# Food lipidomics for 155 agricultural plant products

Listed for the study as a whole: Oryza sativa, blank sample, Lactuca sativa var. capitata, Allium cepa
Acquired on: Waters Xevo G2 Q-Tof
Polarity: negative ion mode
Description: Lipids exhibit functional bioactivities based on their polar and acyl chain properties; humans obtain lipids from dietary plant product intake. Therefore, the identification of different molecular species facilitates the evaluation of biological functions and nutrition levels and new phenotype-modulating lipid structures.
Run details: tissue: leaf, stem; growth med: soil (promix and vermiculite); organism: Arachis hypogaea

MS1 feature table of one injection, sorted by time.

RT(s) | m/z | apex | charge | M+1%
302 | 956.5169 | 5.6e2 | - | -
302 | 942.6566 | 4.8e2 | - | -
302 | 1112.5011 | 4.0e2 | - | -
302 | 1002.5423 | 3.7e2 | - | -
302 | 986.6348 | 2.1e2 | - | -
303 | 826.5653 | 7.2e2 | - | -
303 | 877.6864 | 5.9e2 | - | -
303 | 1006.5135 | 4.4e2 | - | -
303 | 993.5469 | 2.8e2 | - | -
303 | 932.5969 | 2.7e2 | - | -
304 | 122.0364 | 3.7e2 | - | -
304 | 967.5493 | 7.6e2 | - | -
304 | 629.5131 | 5.5e2 | - | -
304 | 844.6084 | 5.1e2 | - | -
304 | 992.5687 | 3.1e2 | - | -
305 | 973.5440 | 7.0e2 | 1 | 63
305 | 195.8127 | 5.0e2 | - | -
305 | 927.6445 | 4.6e2 | - | -
305 | 946.6034 | 4.3e2 | 1 | 62
305 | 1067.5243 | 3.7e2 | - | -
305 | 1005.5060 | 3.5e2 | - | -
305 | 1068.5146 | 3.0e2 | - | -
305 | 981.5327 | 6.7e2 | - | -
305 | 1013.5434 | 5.3e2 | - | -
305 | 995.5442 | 4.5e2 | - | -
305 | 854.6130 | 3.6e2 | - | -
305 | 1084.5278 | 3.1e2 | - | -
305 | 734.4555 | 2.2e2 | - | -
306 | 1011.5574 | 5.2e2 | - | -
306 | 967.5659 | 5.1e2 | - | -
306 | 804.5719 | 4.6e2 | - | -
306 | 1083.4961 | 4.1e2 | - | -
306 | 691.4336 | 2.4e2 | - | -
306 | 868.6478 | 5.7e2 | - | -
306 | 694.4567 | 3.2e2 | - | -
306 | 901.5636 | 3.1e2 | - | -
306 | 1003.5395 | 2.8e2 | - | -
307 | 987.5343 | 6.9e2 | - | -
307 | 791.6533 | 4.5e2 | - | -
307 | 861.6451 | 2.7e2 | - | -
307 | 699.4916 | 8.4e2 | - | -
307 | 109.0398 | 7.9e2 | - | -
307 | 101.9295 | 4.4e2 | - | -
307 | 959.4945 | 4.0e2 | - | -
307 | 968.5621 | 3.7e2 | - | -
307 | 485.2863 | 3.4e2 | - | -
307 | 816.5984 | 2.1e2 | - | -
307 | 800.5554 | 8.4e2 | - | -
307 | 960.5107 | 6.9e2 | - | -
307 | 629.5245 | 4.0e2 | - | -
307 | 803.5563 | 4.0e2 | - | -
307 | 820.5515 | 3.9e2 | - | -
307 | 989.5115 | 3.4e2 | - | -
307 | 1014.4995 | 3.0e2 | - | -
307 | 821.5681 | 2.6e2 | - | -
307 | 1022.5335 | 2.3e2 | - | -
307 | 1023.4898 | 2.1e2 | - | -
308 | 983.5417 | 6.3e2 | - | -
308 | 973.5153 | 4.9e2 | - | -
308 | 1015.5244 | 4.2e2 | - | -
308 | 885.5723 | 2.9e2 | - | -
308 | 756.4413 | 2.4e2 | - | -
308 | 514.4254 | 2.2e2 | - | -
308 | 221.8400 | 2.0e2 | - | -
308 | 673.4814 | 9.1e2 | - | -
308 | 822.5689 | 7.4e2 | - | -
308 | 199.8046 | 6.0e2 | - | -
308 | 951.5205 | 5.9e2 | - | -
308 | 868.6001 | 5.5e2 | - | -
308 | 961.4923 | 5.2e2 | - | -
308 | 887.6563 | 4.1e2 | - | -
308 | 876.6454 | 5.0e2 | - | -
308 | 734.4685 | 2.9e2 | - | -
308 | 819.5679 | 2.8e2 | - | -
308 | 191.0200 | 2.2e2 | - | -
309 | 856.6127 | 7.4e2 | - | -
309 | 670.4471 | 4.6e2 | - | -
309 | 874.6474 | 4.0e2 | - | -
309 | 601.5229 | 2.6e2 | - | -
309 | 674.4904 | 2.4e2 | - | -
309 | 531.4384 | 5.8e2 | - | -
309 | 988.5261 | 4.8e2 | - | -
309 | 828.5685 | 3.7e2 | - | -
309 | 116.0250 | 2.0e2 | - | -
309 | 699.5039 | 7.5e2 | - | -
309 | 626.5467 | 7.3e2 | - | -
310 | 868.6055 | 7.6e2 | - | -
310 | 900.5925 | 4.6e2 | - | -
310 | 688.5607 | 9.3e2 | 1 | 41
310 | 857.6253 | 5.0e2 | - | -
310 | 991.5823 | 4.4e2 | - | -
310 | 813.5744 | 7.2e2 | - | -
310 | 995.5269 | 2.6e2 | - | -
310 | 1012.5876 | 2.4e2 | - | -
311 | 195.8116 | 8.6e2 | - | -
311 | 1025.5524 | 6.3e2 | - | -
311 | 993.5514 | 6.0e2 | - | -
311 | 967.5240 | 5.6e2 | - | -
311 | 980.5614 | 5.1e2 | - | -
311 | 1021.5898 | 4.9e2 | - | -
